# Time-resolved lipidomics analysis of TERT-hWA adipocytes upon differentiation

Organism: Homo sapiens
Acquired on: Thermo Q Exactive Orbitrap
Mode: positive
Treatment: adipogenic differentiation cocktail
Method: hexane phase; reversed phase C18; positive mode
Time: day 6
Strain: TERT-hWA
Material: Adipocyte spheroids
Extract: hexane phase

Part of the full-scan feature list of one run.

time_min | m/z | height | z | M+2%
5.74 | 560.423 | 2.6e5 | - | -
5.74 | 301.237 | 1.7e5 | - | -
5.74 | 851.593 | 1.6e5 | - | -
5.74 | 441.336 | 1.1e5 | - | -
5.74 | 434.324 | 9.4e4 | - | -
5.74 | 461.309 | 6.6e4 | - | -
5.74 | 536.803 | 6.1e4 | - | -
5.74 | 519.379 | 3.7e4 | - | -
5.74 | 291.872 | 3.6e4 | - | -
5.74 | 552.789 | 3.6e4 | - | -
5.78 | 519.360 | 1.9e5 | - | -
5.78 | 533.396 | 4.8e4 | - | -
5.78 | 416.813 | 4.5e4 | - | -
5.78 | 331.321 | 4.5e4 | - | -
5.78 | 447.286 | 4.4e4 | - | -
5.78 | 492.885 | 4.4e4 | - | -
5.78 | 334.223 | 3.9e4 | - | -
5.78 | 398.400 | 3.3e4 | - | -
5.78 | 350.822 | 3.2e4 | - | -
5.78 | 641.838 | 3.0e4 | - | -
5.78 | 274.165 | 3.0e4 | - | -
5.78 | 460.783 | 2.8e4 | - | -
5.78 | 353.342 | 2.8e4 | - | -
5.83 | 358.854 | 8.4e4 | - | -
5.83 | 401.341 | 7.4e4 | - | -
5.83 | 547.411 | 5.8e4 | - | -
5.83 | 346.223 | 3.8e4 | - | -
5.83 | 352.233 | 3.7e4 | - | -
5.87 | 546.343 | 1.3e5 | - | -
5.87 | 567.322 | 1.3e5 | 1 | -
5.87 | 264.853 | 2.6e4 | - | -
5.92 | 426.842 | 7.4e4 | - | -
5.92 | 371.101 | 4.5e4 | - | -
5.92 | 427.282 | 4.5e4 | - | -
5.96 | 478.178 | 2.0e5 | 1 | 23
5.96 | 538.145 | 1.9e5 | 1 | 29
5.96 | 483.291 | 4.7e4 | - | -
5.96 | 506.210 | 3.5e4 | - | -
5.96 | 523.314 | 3.0e4 | - | -
5.96 | 479.336 | 2.5e4 | - | -
